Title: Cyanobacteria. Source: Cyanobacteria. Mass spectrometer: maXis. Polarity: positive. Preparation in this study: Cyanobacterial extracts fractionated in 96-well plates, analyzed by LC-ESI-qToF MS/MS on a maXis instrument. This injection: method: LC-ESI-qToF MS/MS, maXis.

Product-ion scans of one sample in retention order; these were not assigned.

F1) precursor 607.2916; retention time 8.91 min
Ion m/z|RA
607.292|1000
533.253|94
535.268|65
534.258|43
536.274|36
550.259|26
489.261|17
461.233|15
604.295|14
460.228|14
517.248|14
463.209|13
537.274|12
551.258|11
519.241|10
434.241|10
447.222|10
262.257|8
477.228|8
506.222|8
605.435|8
579.243|8
462.243|8
507.263|7
561.231|7
505.221|7
459.211|7
476.257|7
532.202|6
432.224|6
604.591|6
473.235|6
450.236|6
508.279|6
446.200|6
448.221|5

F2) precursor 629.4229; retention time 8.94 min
Ion m/z|RA
629.421|1000
539.238|371
616.284|120
540.241|105
236.212|101
246.227|101
135.045|99
264.110|99
507.146|97
222.945|94
425.900|94
174.951|92
590.265|92
549.391|90
455.680|86
533.240|86
147.120|85
402.409|85
504.415|85
186.153|83
490.663|83
610.247|83
396.084|81
512.520|81
543.190|81
288.926|79
321.868|79
357.115|79
536.217|79
548.369|79
135.112|77
627.401|77
461.271|75
473.915|75
585.276|75
595.047|75

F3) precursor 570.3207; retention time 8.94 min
Ion m/z|RA
262.253|1000
570.316|716
568.315|371
567.306|163
141.045|128
264.272|109
260.237|106
263.252|106
568.141|106
542.327|82
304.311|81
532.486|79
550.665|78
261.239|73
503.852|73
401.405|71
524.075|68
366.320|67
431.190|67
121.095|65
234.222|65
235.201|65
534.320|65
560.822|65
150.846|64
551.513|64
226.953|62
119.088|61
153.079|61
209.958|61
253.732|61
191.092|59
389.705|59
450.342|59
520.081|59
262.967|58

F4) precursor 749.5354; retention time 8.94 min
Ion m/z|RA
749.537|1000
709.376|358
746.507|164
711.385|129
746.448|125
710.382|114
400.398|110
747.438|110
747.458|110
392.160|108
401.391|104
701.334|96
236.237|94
442.220|94
709.454|94
313.268|92
686.306|92
443.132|91
708.453|91
710.181|91
262.247|89
105.071|87
205.084|87
568.460|87
161.131|85
215.067|85
373.259|85
373.386|85
422.072|85
746.378|85
747.575|85
202.063|83
269.991|83
344.128|83
624.503|83
745.492|83

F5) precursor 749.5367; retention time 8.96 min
Ion m/z|RA
749.537|1000
709.377|197
746.453|148
442.398|145
746.549|127
403.413|123
747.443|118
443.438|114
104.055|109
205.087|107
589.478|105
706.450|105
401.398|103
432.807|103
745.447|101
250.017|98
720.769|98
149.014|94
541.873|92
711.372|90
718.271|90
747.501|90
366.903|87
687.411|87
444.427|83
220.950|81
400.399|81
615.430|81
732.464|81
740.891|81
226.942|80
324.258|80
373.366|80
399.334|80
746.881|80
747.223|80

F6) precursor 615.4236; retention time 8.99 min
Ion m/z|RA
615.421|1000
613.342|156
613.388|135
277.270|78
596.471|62
165.096|61
612.274|57
553.255|54
310.284|53
256.042|51
613.181|51
276.277|49
297.197|48
213.128|46
234.218|45
272.193|45
359.137|45
373.178|45
187.085|44
306.252|44
549.162|44
143.045|43
249.162|43
265.266|43
340.141|43
516.507|43
534.247|43
599.703|43
607.423|43
584.376|42
188.053|41
341.258|41
481.265|41
512.083|41
567.758|41
577.454|41

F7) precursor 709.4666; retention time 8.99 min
Ion m/z|RA
709.466|1000
400.393|679
706.506|527
402.406|523
401.392|394
706.470|351
705.520|346
707.470|188
641.412|135
404.425|129
403.412|119
470.209|109
463.959|107
304.996|105
113.017|97
283.186|97
314.325|97
101.016|95
252.797|95
231.071|93
291.220|93
370.262|93
440.430|89
337.156|87
369.171|87
484.217|87
624.036|87
183.067|85
563.711|85
617.392|85
120.077|83
215.061|83
425.411|81
510.720|81
640.354|81
707.680|81

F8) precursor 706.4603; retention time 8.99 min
Ion m/z|RA
400.392|1000
402.411|777
706.462|580
403.414|529
704.426|425
704.491|213
703.421|199
401.402|191
226.948|189
135.122|168
129.074|154
195.114|149
695.739|146
702.424|146
624.414|144
440.451|138
402.466|136
402.351|133
660.883|133
165.069|130
379.239|130
437.261|128
678.264|128
151.015|125
703.523|125
125.016|117
437.665|117
605.237|117
688.440|117
430.925|114
341.015|112
396.357|112
462.263|112
669.949|112
704.619|112
134.957|109

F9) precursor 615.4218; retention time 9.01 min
Ion m/z|RA
615.423|1000
613.349|37
613.411|36
601.519|24
276.272|19
310.245|17
596.512|17
594.460|16
612.880|16
359.813|15
153.081|14
478.875|14
612.424|14
346.250|14
550.268|14
124.976|14
478.679|14
581.229|14
225.048|13
562.704|13
164.917|13
582.813|13
598.295|13
98.996|13
211.208|13
320.017|13
339.107|13
388.209|13
414.116|13
423.304|13
582.515|13
219.013|13
351.212|13
195.939|12
301.153|12
415.835|12

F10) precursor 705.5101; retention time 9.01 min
Ion m/z|RA
705.513|1000
402.408|483
400.390|468
702.415|251
158.963|157
703.417|157
403.414|155
401.396|116
362.926|111
284.279|105
703.223|101
186.990|92
702.519|92
233.051|89
425.366|80
107.086|77
363.067|76
231.074|74
276.266|74
303.288|74
309.237|73
436.342|73
166.079|71
226.948|71
257.186|70
332.027|70
448.182|70
259.063|68
703.287|68
230.083|67
265.059|67
703.955|67
155.829|65
349.175|65
548.173|65
557.392|65

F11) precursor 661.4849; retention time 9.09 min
Ion m/z|RA
661.484|1000
659.386|129
658.371|86
658.460|83
424.390|78
464.272|75
659.231|73
595.917|71
622.347|71
559.362|65
617.881|65
436.691|64
306.144|63
339.712|61
428.310|61
430.905|61
647.905|61
657.351|61
220.102|60
327.279|60
628.913|60
275.100|59
283.263|59
308.093|59
374.178|59
646.402|59
247.838|58
264.049|58
332.139|58
437.211|58
622.083|58
412.094|56
441.872|56
456.930|56

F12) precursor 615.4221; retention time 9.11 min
Ion m/z|RA
615.422|1000
613.345|151
613.398|79
600.531|75
612.520|62
595.445|58
612.382|54
276.266|53
285.265|46
572.293|42
613.516|40
398.682|38
335.251|36
500.467|36
371.251|35
395.949|35
560.115|35
279.236|35
613.195|35
406.212|34
601.532|34
598.348|33
608.718|33
129.069|33
601.639|33
612.325|33
571.529|32
569.390|31
600.638|31
612.914|31
129.025|31
231.098|31
235.164|31
314.311|31
542.800|31
612.473|31

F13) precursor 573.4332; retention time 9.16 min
Ion m/z|RA
573.433|1000
288.919|152
305.298|135
570.307|119
571.306|96
262.256|85
494.563|84
474.443|78
342.299|74
341.177|68
264.266|65
324.347|62
221.133|61
530.215|59
570.360|59
123.118|58
409.367|58
553.386|57
503.464|55
525.337|55
139.024|54
334.264|54
386.337|54
491.430|52
530.293|52
556.861|52
113.009|51
233.915|51
556.429|51
570.417|51
334.086|50
503.415|50
524.325|50
554.435|50
571.250|50

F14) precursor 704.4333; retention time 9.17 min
Ion m/z|RA
400.392|1000
702.433|848
704.423|465
402.408|454
540.458|353
401.395|311
430.910|298
105.070|250
403.413|240
226.947|143
174.123|133
402.790|129
701.515|124
207.144|118
702.538|118
429.432|116
128.063|111
336.703|109
569.315|109
241.039|105
258.231|105
426.399|105
575.347|105
593.553|103
701.604|103
522.446|101
202.052|99
283.012|99
315.204|99
636.562|99
431.454|96
243.123|94
287.169|94
294.939|94
371.166|94
701.413|94

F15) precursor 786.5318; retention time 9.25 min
Ion m/z|RA
786.528|1000
610.496|248
440.428|146
478.299|121
478.441|121
284.128|105
783.457|105
130.067|102
193.119|102
301.025|102
226.959|95
321.325|93
261.233|91
311.927|88
324.168|86
368.277|84
226.085|82
175.144|80
185.127|80
318.059|79
422.121|79
688.231|79
353.259|77
442.419|77
447.449|77
452.429|77
585.127|77
774.493|77
784.424|77
196.994|75
233.042|75
235.250|75
376.094|75
431.165|75
195.004|73
440.267|73

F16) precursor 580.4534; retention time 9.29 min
Ion m/z|RA
580.456|1000
276.268|321
310.315|181
533.252|131
536.254|113
443.308|104
551.258|100
564.535|100
565.532|96
293.289|88
230.071|85
498.106|85
516.520|84
449.241|82
225.144|81
226.804|81
305.291|81
551.314|79
292.300|78
461.249|78
153.160|73
489.182|73
564.457|73
231.053|72
263.247|72
491.244|72
280.297|70
179.063|68
275.176|68
225.024|67
387.143|67
515.828|67
534.270|67
101.026|65
304.297|65
578.327|65

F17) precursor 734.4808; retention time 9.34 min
Ion m/z|RA
734.482|1000
732.476|787
428.424|343
426.407|270
429.427|234
427.413|221
731.451|178
730.438|154
730.979|110
732.333|109
731.765|105
732.257|104
313.271|87
400.395|81
731.555|80
477.170|73
426.290|63
430.439|63
533.260|61
400.130|55
402.411|54
410.310|54
453.702|54
507.397|54
558.514|54
731.122|53
174.018|52
183.121|52
195.107|52
298.152|52
561.742|51
148.063|50
391.331|50
451.374|50
401.291|49
575.476|49

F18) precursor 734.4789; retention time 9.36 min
Ion m/z|RA
734.485|1000
732.469|995
426.409|459
428.425|438
730.447|215
427.413|192
731.447|159
400.395|131
313.274|116
732.552|106
731.550|98
730.959|94
430.905|79
429.425|78
732.119|69
226.952|65
353.276|65
376.755|64
402.299|63
430.430|62
129.076|59
152.061|59
314.281|59
218.131|58
403.156|57
730.799|57
398.380|55
155.044|54
261.211|54
425.395|54
477.188|53
716.516|51
149.133|50
213.116|50
425.428|50
460.130|50

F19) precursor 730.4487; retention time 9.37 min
Ion m/z|RA
428.423|1000
426.406|897
730.457|792
728.442|391
427.409|377
727.458|366
429.423|275
100.996|121
438.532|115
726.470|105
492.167|103
139.029|101
698.508|99
670.418|97
153.074|95
275.030|95
595.474|95
229.073|91
279.118|91
422.391|91
476.957|91
219.125|89
225.027|89
399.378|89
648.493|89
692.671|89
167.092|87
252.892|87
257.209|87
287.264|87
533.250|87
344.265|85
350.303|85
194.119|83
227.005|83
384.317|83

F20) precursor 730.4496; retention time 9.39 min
Ion m/z|RA
728.446|1000
426.408|951
428.422|641
730.442|502
727.453|319
427.412|292
429.428|270
424.397|205
533.257|154
727.374|154
169.107|143
165.076|138
216.924|136
400.397|123
179.090|121
726.428|121
594.402|118
727.513|118
160.046|116
162.034|116
178.093|116
97.102|114
454.426|114
401.293|112
144.915|109
452.135|107
657.388|107
727.954|107
313.273|105
118.096|103
298.252|103
431.438|103
457.134|103
515.191|103
630.081|103
136.972|100

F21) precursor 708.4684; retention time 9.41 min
Ion m/z|RA
708.469|1000
706.458|488
402.410|239
400.392|197
401.397|152
403.413|96
705.435|95
704.432|71
705.375|58
706.574|53
404.422|53
705.546|42
380.088|36
232.908|35
467.730|35
154.041|30
239.183|29
644.708|29
666.194|28
678.802|27
126.897|27
217.047|27
451.348|27
574.311|27
690.538|27
410.302|26
693.624|26
158.048|26
386.044|26
226.943|25
667.474|25
128.072|25
576.006|25
600.492|25
692.519|25
323.276|24

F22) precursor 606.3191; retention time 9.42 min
Ion m/z|RA
304.300|1000
606.320|401
604.319|390
604.519|278
603.406|266
305.304|262
262.250|249
263.258|127
192.061|120
604.434|118
203.074|112
470.269|108
604.249|108
264.270|101
592.385|101
320.883|99
598.606|99
603.273|95
120.959|91
191.045|91
334.238|91
301.060|89
603.921|89
213.017|86
300.135|86
404.918|86
584.799|86
119.084|84
320.267|84
603.521|84
511.376|82
158.108|80
565.148|80
603.476|80
460.865|78
573.210|78

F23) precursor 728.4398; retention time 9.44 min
Ion m/z|RA
426.408|1000
728.440|828
428.424|707
427.412|449
429.424|170
313.277|165
726.422|156
663.474|134
401.293|105
453.441|105
113.095|98
313.218|98
95.083|96
725.668|96
204.036|91
426.664|91
310.228|89
426.341|89
644.323|89
704.258|89
105.069|87
250.178|87
284.232|87
149.014|83
213.017|83
220.950|83
226.951|83
227.161|83
350.779|83
405.659|83
137.132|82
142.921|82
245.166|82
253.206|82
262.986|82
305.027|82

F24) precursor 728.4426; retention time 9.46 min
Ion m/z|RA
728.443|1000
426.409|538
726.436|475
428.425|358
401.287|323
427.408|201
226.954|164
430.434|161
724.510|136
429.427|127
314.276|113
726.522|110
313.273|108
331.284|108
454.432|108
259.813|102
402.300|99
162.031|95
417.446|92
445.213|91
259.121|84
400.058|82
129.989|81
243.167|81
725.554|78
725.305|76
517.493|75
664.919|74
706.409|74
257.217|71
369.206|71
149.099|69
179.053|69
694.967|68
429.311|67
711.173|67

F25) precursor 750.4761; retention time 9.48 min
Ion m/z|RA
748.521|1000
747.516|867
709.378|822
748.481|606
750.475|577
746.458|556
711.392|506
442.396|469
402.404|353
442.435|344
404.423|336
710.380|307
444.425|299
150.099|249
746.559|241
155.082|232
439.428|232
271.904|228
392.203|228
677.217|228
656.719|220
728.489|220
276.088|212
314.284|212
383.335|212
131.080|208
237.149|208
194.083|203
248.167|203
401.291|199
414.402|199
444.389|199
591.562|199
450.418|195
308.097|191
351.865|191

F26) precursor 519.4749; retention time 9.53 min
Ion m/z|RA
519.468|1000
270.312|784
517.297|444
118.074|327
264.269|294
347.288|294
435.021|294
459.277|294
282.282|288
485.290|288
503.504|288
455.454|281
516.469|281
271.323|274
142.940|261
492.715|255
232.238|248
459.076|248
517.219|248
158.963|242
389.206|242
449.165|242
320.060|235
382.110|235
517.386|235
406.413|229
460.912|229
517.454|229

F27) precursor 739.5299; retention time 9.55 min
Ion m/z|RA
400.392|1000
739.525|826
736.496|813
428.423|588
737.485|458
426.408|330
429.424|308
402.410|260
427.413|256
735.480|240
469.275|207
398.376|196
430.427|167
441.249|161
402.321|150
401.394|145
226.953|141
700.287|137
657.250|126
183.121|123
390.479|121
692.612|121
737.388|121
168.939|119
168.107|117
707.478|117
105.073|115
160.122|112
604.532|112
141.033|110
116.071|108
288.050|108
474.213|108
715.798|108
183.062|104
403.414|104

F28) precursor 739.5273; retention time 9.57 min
Ion m/z|RA
736.486|1000
428.423|698
739.534|630
400.393|555
429.425|471
737.489|449
402.408|414
426.410|292
735.494|292
401.395|278
737.377|220
399.386|173
427.417|159
736.388|149
354.026|131
476.320|131
737.812|129
404.421|118
472.914|118
398.382|114
430.448|112
717.066|112
119.080|110
183.105|110
222.227|110
266.916|110
441.260|110
217.059|108
442.272|104
229.088|102
304.266|102
431.384|102
403.413|100
470.272|100
669.439|98
292.301|96

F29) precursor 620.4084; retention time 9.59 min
Ion m/z|RA
620.410|1000
618.330|132
617.337|119
617.422|113
600.525|112
601.524|94
606.449|94
590.260|91
613.861|91
335.263|89
181.123|88
144.073|86
618.419|85
519.475|83
618.512|83
243.201|80
312.257|80
222.132|77
295.303|77
388.849|77
505.842|77
226.950|76
468.290|76
556.128|76
127.033|74
284.138|74

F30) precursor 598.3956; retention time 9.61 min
Ion m/z|RA
598.397|1000
596.411|245
595.380|192
595.928|175
342.200|100
596.498|92
595.317|86
546.758|83
596.635|79
591.344|72
596.484|72
327.203|68
210.119|67
526.821|65
565.905|65
139.151|64
198.065|64
290.280|63
304.134|63
587.916|63
158.968|62
469.855|62
483.249|62
288.280|60
328.309|60
360.047|60
453.355|60
535.462|60
582.525|60
595.849|59
578.421|58
578.579|58
264.178|57
325.330|57
596.894|57

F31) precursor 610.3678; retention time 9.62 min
Ion m/z|RA
304.301|1000
610.368|484
142.936|152
608.329|152
608.442|124
563.512|112
312.264|110
305.299|108
259.060|106
192.122|104
210.042|104
136.978|100
229.154|94
573.320|94
505.337|92
545.456|92
508.401|90
109.101|88
607.343|88
219.152|84
291.231|84
281.231|82
595.383|82
309.205|80
535.236|80
606.889|80
121.102|78
276.271|78
462.353|78
523.473|78
302.304|76
402.842|76
404.930|76
571.297|76
598.256|76
267.186|74

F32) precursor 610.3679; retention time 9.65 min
Ion m/z|RA
304.299|1000
610.365|375
305.301|282
576.376|207
608.343|193
302.287|156
463.327|124
303.285|118
349.242|107
129.063|105
169.053|103
306.903|103
337.932|103
486.844|99
594.237|97
607.333|97
139.974|95
162.141|95
225.031|93
555.448|93
200.955|91
374.236|89
404.910|89
567.744|89
511.296|85
571.316|85
191.020|79
294.244|79
433.478|79
311.312|77
607.227|77
131.083|75
357.337|75
576.879|75
601.000|75
100.998|73

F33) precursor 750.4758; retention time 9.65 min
Ion m/z|RA
748.489|1000
414.413|679
452.422|660
400.403|594
440.423|533
444.421|505
711.367|453
430.445|373
375.375|358
442.402|325
707.484|316
709.385|307
454.427|302
710.497|302
442.441|288
177.090|274
489.852|269
747.484|269
476.304|260
404.423|255
356.049|245
448.455|245
331.278|241
409.714|241
746.450|241
185.133|236
239.238|236
405.415|236
623.564|231
284.169|226
746.689|226
747.440|226
359.368|222
482.305|222
620.343|222
710.373|222

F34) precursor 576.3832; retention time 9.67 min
Ion m/z|RA
576.380|1000
574.413|252
573.396|103
574.363|101
415.422|99
430.921|99
573.819|97
449.190|95
124.005|93
135.103|89
429.336|89
518.227|89
573.487|89
408.739|87
439.236|87
142.063|85
476.374|85
565.403|85
574.879|85
404.073|83
119.084|81
378.158|81
398.118|81
325.283|79
459.422|79
573.611|79
574.230|79
302.149|77
538.335|75
573.172|75

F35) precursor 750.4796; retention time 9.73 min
Ion m/z|RA
750.479|1000
709.382|958
748.467|958
711.374|815
442.436|773
452.422|667
746.452|624
284.303|610
710.380|610
747.454|589
748.380|582
197.981|575
748.567|575
443.447|532
402.409|525
428.431|525
405.432|475
746.498|475
442.400|440
504.849|440
712.362|440
226.954|426
404.424|426
710.465|418
298.042|411
412.393|411
444.420|411
401.282|397
747.514|383
506.362|376
430.917|369
207.213|362
746.389|362
730.893|347
164.825|340
105.067|333

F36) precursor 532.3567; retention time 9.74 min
Ion m/z|RA
532.355|1000
521.356|168
530.493|133
465.217|123
175.149|114
529.402|112
530.403|111
395.224|109
183.067|98
395.728|98
466.213|93
530.807|88
453.802|86
530.557|86
128.142|84
465.272|82
188.105|77
305.170|77
421.255|77
460.669|77
141.166|75
522.381|74
529.845|74
317.140|72
336.751|72
196.071|70
529.875|70
530.761|70
381.821|68
521.867|68
198.102|67
530.333|67
502.478|65
169.192|63

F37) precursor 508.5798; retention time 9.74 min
Ion m/z|RA
508.580|1000
397.218|130
199.126|117
464.006|109
291.170|94
177.167|92
473.157|90
177.111|86
379.301|86
399.032|84
340.321|82
261.130|80
347.656|80
435.167|80
256.306|79
506.488|79
173.121|77
373.221|77
465.285|77
222.028|75
442.880|75
105.063|73
260.902|73
435.715|71
337.208|69
497.227|67
325.102|56
505.352|46

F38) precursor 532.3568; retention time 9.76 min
Ion m/z|RA
532.359|1000
530.382|107
465.215|76
521.372|65
522.383|65
529.875|65
166.091|64
521.864|57
529.317|52
529.478|51
529.374|42
530.151|41
530.796|41
452.791|40
254.140|40
492.503|38
133.092|37
233.224|37
298.314|37
232.128|36
513.219|36
512.223|35
395.216|35
487.153|34
165.053|33
188.102|33
466.251|33
529.725|33
330.299|31
341.339|31

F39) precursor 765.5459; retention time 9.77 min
Ion m/z|RA
426.408|1000
765.544|519
762.498|367
427.412|352
428.426|252
454.444|247
761.487|202
362.919|186
763.508|184
498.328|177
762.388|166
497.309|163
469.277|159
452.419|147
404.425|141
456.443|129
522.578|129
240.243|125
245.195|116
533.456|113
193.097|111
763.414|111
130.064|109
264.133|109
504.313|109
139.029|107
167.151|107
534.261|107
695.576|107
763.286|107
142.985|104
247.246|104
226.956|102
230.186|102
265.257|102
164.034|100

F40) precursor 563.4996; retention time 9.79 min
Ion m/z|RA
563.500|1000
560.504|102
561.498|72
561.391|68
158.967|29
226.953|27
561.341|26
362.921|25
532.363|25
532.869|24
533.354|23
430.914|21
546.528|21
294.948|19
264.107|16
338.850|16
517.914|15
557.927|15
145.051|15
542.424|14
561.100|14
494.293|14
528.809|14
425.431|13
383.896|13
425.809|13
518.834|13
495.143|12
520.290|12
533.846|12
476.431|12
520.326|12
